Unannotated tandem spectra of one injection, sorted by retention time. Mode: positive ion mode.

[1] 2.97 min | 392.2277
375.1880 100
374.2583 47
357.2508 37
113.0667 29
99.1083 26
157.0889 17
329.2592 14
262.2433 11
111.0406 10
123.1202 10

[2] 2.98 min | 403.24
385.1898 100
386.1655 87
343.1176 25
329.0587 24
283.2644 19
357.2395 18
326.1955 15
271.1007 14
359.2181 12
358.2385 12

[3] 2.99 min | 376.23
359.1492 100
157.0533 49
341.1660 35
99.0521 31
358.3766 20
123.0878 10
113.0209 10
313.2432 8
97.0713 8
115.0697 8

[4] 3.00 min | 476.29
459.2582 100
441.3676 21
458.3430 15
346.2966 15
113.1407 9
399.1920 9
123.0960 8
157.0335 8
425.3853 6
413.1747 5

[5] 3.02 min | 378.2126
360.2396 100
361.2946 77
99.0565 75
115.0899 57
248.1330 55
157.1286 52
113.0613 46
123.1430 45
97.0743 44
141.1030 39

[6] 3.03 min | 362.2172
345.1207 100
362.2141 38
344.2462 31
99.0345 23
113.0239 16
157.1144 13
115.1110 13
97.0451 11
101.1202 11
111.1296 10

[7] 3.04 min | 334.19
317.1834 100
316.2343 73
101.0730 35
97.0627 31
171.1366 27
109.1154 23
99.0470 21
299.2134 21
113.0599 21
115.0631 20

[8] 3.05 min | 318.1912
301.1231 100
157.0706 32
99.0678 20
97.0787 13
169.0351 10
283.1438 10
243.0219 8
113.0243 7
115.1240 7
125.0890 5

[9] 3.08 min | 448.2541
431.1956 100
318.1979 34
413.2290 22
169.0462 22
430.3953 20
115.0399 19
97.0271 15
99.1087 14
123.1132 13
157.0319 13

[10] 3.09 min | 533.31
515.2764 100
524.8938 68
516.2751 53
403.2824 35
475.0147 32
473.1425 30
498.2984 29
497.2928 16
435.2078 16
343.2057 15

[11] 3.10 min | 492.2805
475.2152 100
362.2449 70
474.2596 60
432.2476 33
123.0028 25
457.2735 24
112.9541 22
157.0899 17
111.0949 15
473.2702 15

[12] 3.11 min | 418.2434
401.2306 100
402.2411 50
359.2193 22
361.3257 16
383.2982 12
384.3341 11
373.3310 11
191.2115 10
123.1250 8
275.2408 8

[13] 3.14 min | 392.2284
375.1704 100
374.1500 75
357.2492 41
98.9781 32
113.0776 28
329.0734 23
157.0675 22
97.0439 20
115.1154 15
111.0326 13

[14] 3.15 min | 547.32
529.2394 100
530.2897 78
417.2464 46
487.3161 35
512.2909 31
538.6928 24
459.2622 18
489.2511 16
473.2847 13
427.1255 13

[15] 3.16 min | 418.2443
401.1541 100
383.2219 21
400.3553 19
355.2015 12
341.1626 12
373.2660 11
157.0515 10
169.1601 8
99.0854 8
113.1388 7

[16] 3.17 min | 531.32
513.2389 100
514.3406 94
473.2519 50
496.3910 37
401.2666 36
471.3201 36
443.3557 24
341.2946 24
455.2975 20
327.1821 19

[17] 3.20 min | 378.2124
361.2060 100
360.1885 92
99.0279 54
97.0662 49
157.0782 46
115.1311 39
123.1076 38
113.0038 35
248.1645 32
141.1682 29

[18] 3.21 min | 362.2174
345.1560 100
344.2426 27
99.0752 22
113.0355 20
97.1033 15
157.1321 12
327.2089 10
115.0262 9
111.0821 8
317.2181 8

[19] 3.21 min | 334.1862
317.2423 100
316.3889 63
171.1066 56
101.1142 28
148.9377 25
115.1273 21
99.0975 19
299.2289 18
215.1600 16
204.2227 15

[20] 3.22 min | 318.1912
301.0522 100
157.0748 32
99.0631 17
97.0895 10
169.1179 8
283.1177 8
115.0572 7
243.1007 6
109.1122 6
112.9942 5

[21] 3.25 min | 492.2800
475.2071 100
474.1565 85
362.3256 65
457.1921 59
432.2527 36
111.1321 25
123.1626 24
157.0186 21
112.9795 19
248.1379 15

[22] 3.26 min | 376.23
359.1807 100
157.0528 44
341.1885 44
99.0508 32
358.2569 20
97.1085 10
115.0419 10
209.0822 9
113.1506 9
123.1218 7

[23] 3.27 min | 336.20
318.1945 100
319.2257 38
111.1388 14
301.2366 13
290.3149 11
123.0297 10
99.1317 10
164.1552 8
115.0956 7
300.2089 7

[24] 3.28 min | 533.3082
515.3027 100
525.0009 86
516.3301 74
473.2540 44
403.2733 42
475.0465 32
498.3354 21
474.0366 20
343.2227 17
456.2982 17

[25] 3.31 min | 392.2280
375.1318 100
374.2711 70
99.0073 39
357.2390 36
113.0546 33
157.0671 23
97.0202 22
262.0755 20
127.0416 17
115.0690 16

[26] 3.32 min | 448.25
431.2144 100
430.4127 30
318.1680 28
413.1815 26
169.0560 22
123.0918 17
385.1046 15
115.1185 13
157.0074 12
111.1241 12

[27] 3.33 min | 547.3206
529.3945 100
530.3474 68
417.2663 39
512.2725 31
489.4330 23
487.3497 22
538.6771 20
528.5295 19
503.3852 17
501.3801 14

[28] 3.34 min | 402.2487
385.2542 100
386.1873 86
329.2650 23
357.2827 21
343.1254 20
368.1946 15
271.1750 13
283.2737 13
255.1825 12
358.2305 11

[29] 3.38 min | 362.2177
345.1752 100
344.3258 26
99.0768 22
113.1351 16
156.9653 14
327.2220 10
97.1119 10
299.1894 9
232.2035 9
101.1246 8

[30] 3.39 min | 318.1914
301.1106 100
157.0142 37
99.0352 24
300.2026 15
97.0607 13
113.0664 10
283.1776 10
169.1674 8
115.0698 8
109.0707 7

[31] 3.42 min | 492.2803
475.2369 100
474.1482 70
362.1812 60
457.2929 41
123.0540 33
432.3740 31
157.0685 22
113.0295 19
404.4007 15
111.0317 14

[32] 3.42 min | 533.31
474.8721 100
347.9229 22
492.8829 19
415.8612 16
288.9106 11
322.9151 11
133.0856 9
304.9063 8
431.8528 7
123.0416 7

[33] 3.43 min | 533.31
515.3566 100
524.8228 92
516.3438 70
475.1595 40
473.2086 36
403.2188 35
498.2852 28
473.9658 23
487.4552 19
497.3276 16

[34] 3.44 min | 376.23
359.2153 100
157.0499 45
341.1663 34
99.0621 32
358.2277 23
299.1084 8
115.0471 8
113.0403 7
246.0827 7
331.2362 7

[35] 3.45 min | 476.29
459.2236 100
458.4633 22
441.2298 17
346.2405 10
113.1222 9
399.2199 9
457.3890 8
157.0552 7
123.1356 7
416.2540 6

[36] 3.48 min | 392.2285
375.2687 100
374.2650 80
357.2961 34
113.0908 29
157.0813 26
99.0980 24
115.0768 14
332.3071 13
262.2574 12
329.3397 12

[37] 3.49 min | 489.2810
471.2490 100
472.1681 68
480.8384 67
401.3230 19
359.1848 16
454.3172 15
429.3117 15
123.0861 13
268.9805 12
431.3006 12

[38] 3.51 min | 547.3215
547.3256 100
529.2308 44
530.2209 29
417.3356 16
487.1782 15
512.3132 14
489.3722 10
449.1631 10
459.3481 8
427.2115 7

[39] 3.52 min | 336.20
318.2279 100
319.1639 47
301.2566 17
276.0144 16
278.2291 15
300.2816 12
290.2008 12
206.1468 11
115.1505 11
222.2058 10

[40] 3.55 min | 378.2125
360.3180 100
361.2623 81
98.9989 77
157.1560 55
113.0863 51
141.1672 48
115.0932 40
248.2257 36
101.0671 36
95.1067 27

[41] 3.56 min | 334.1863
317.1479 100
316.1898 55
169.0182 44
97.0988 36
109.1103 35
101.0545 34
299.1048 30
112.9991 29
157.0108 28
171.1561 26

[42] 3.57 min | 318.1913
301.0763 100
157.0810 32
99.0497 18
97.0858 12
283.1382 8
169.0797 8
113.0611 7
243.0199 7
101.0502 6
115.1182 6

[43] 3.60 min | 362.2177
345.1993 100
344.2184 26
99.0491 21
157.0155 16
113.0196 14
327.3132 12
97.0294 12
123.1486 10
111.1252 10
101.1102 8

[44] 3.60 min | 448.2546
431.2220 100
318.2094 36
430.3946 30
169.0217 29
413.1663 26
123.1003 18
113.0184 17
97.0714 17
115.0314 16
109.0155 15

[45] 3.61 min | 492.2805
475.2017 100
474.2946 83
362.3495 59
432.2894 54
457.2430 41
156.9848 22
111.1402 22
473.3420 21
123.0017 20
429.2159 19

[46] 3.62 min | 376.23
359.2133 100
157.0514 47
341.1819 38
99.0730 38
358.4110 23
97.0462 10
316.3524 9
113.0341 9
123.0850 8
299.2169 8

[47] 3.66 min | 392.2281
375.1969 100
374.2887 61
357.1255 38
113.0435 25
157.0547 24
99.0500 16
97.1027 16
115.1000 14
332.3476 11
329.2189 10

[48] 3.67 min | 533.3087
515.2963 100
524.8506 87
516.3350 78
403.2595 58
498.3353 42
475.1324 31
473.3421 30
445.2549 29
343.2839 25
497.2519 22

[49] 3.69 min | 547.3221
529.3083 100
530.3615 62
417.2402 50
512.2522 29
487.4374 24
489.3208 23
459.3474 22
511.3988 16
449.3033 16
538.7228 16

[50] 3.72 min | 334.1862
317.2667 100
316.2347 58
169.1909 34
97.0794 33
113.0690 26
99.1346 26
167.1894 23
171.2077 22
274.2256 21
111.0259 20

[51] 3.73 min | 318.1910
301.1427 100
156.9906 38
99.0461 18
97.1099 15
300.2779 10
283.0873 10
113.1126 10
169.0785 9
109.1029 7
243.0334 7

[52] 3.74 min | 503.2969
485.2939 100
486.2411 76
468.2286 22
373.2477 20
371.2260 18
415.1726 18
445.3079 17
459.3088 16
443.2654 13
313.2187 11

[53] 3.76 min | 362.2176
345.2495 100
362.2165 46
344.3231 24
99.0872 19
157.0465 16
113.0396 12
232.1863 11
123.1307 10
101.1147 10
215.1649 7

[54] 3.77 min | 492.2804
475.2726 100
474.3147 54
362.2764 51
432.3341 32
123.0040 29
457.3184 22
111.1157 16
415.1085 15
404.3472 14
157.0850 14

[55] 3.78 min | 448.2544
431.2554 100
318.1889 38
413.3201 29
169.0803 27
115.1528 16
403.1521 15
123.0785 15
97.0308 15
99.0426 14
113.0497 13

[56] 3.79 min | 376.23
359.2124 100
157.0461 46
341.2049 43
99.0394 39
358.4008 26
97.0681 16
113.1187 12
169.1466 9
111.1165 9
299.1968 9

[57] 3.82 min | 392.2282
375.1696 100
374.3134 64
357.1754 38
99.1111 35
113.0201 29
157.1231 20
97.0927 20
123.1285 15
329.2186 14
115.1381 12

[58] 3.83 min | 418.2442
401.2345 100
402.2209 50
359.2988 17
331.2760 13
384.3369 12
361.2511 11
319.2724 10
383.3847 9
275.1075 8
373.2422 8

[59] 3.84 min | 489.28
489.2814 100
471.1983 61
472.2103 45
480.8340 37
431.1945 15
401.2388 13
429.2920 13
454.3278 11
359.2292 9
443.4235 9

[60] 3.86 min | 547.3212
529.3884 100
530.2777 77
417.2243 55
512.2173 40
487.2771 33
528.7361 25
489.1145 20
415.1407 15
470.3178 14
459.3342 14

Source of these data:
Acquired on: LTQ Velos ETD
Method: LC-MS/MS lipidomics, positive mode
Run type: blank
Project: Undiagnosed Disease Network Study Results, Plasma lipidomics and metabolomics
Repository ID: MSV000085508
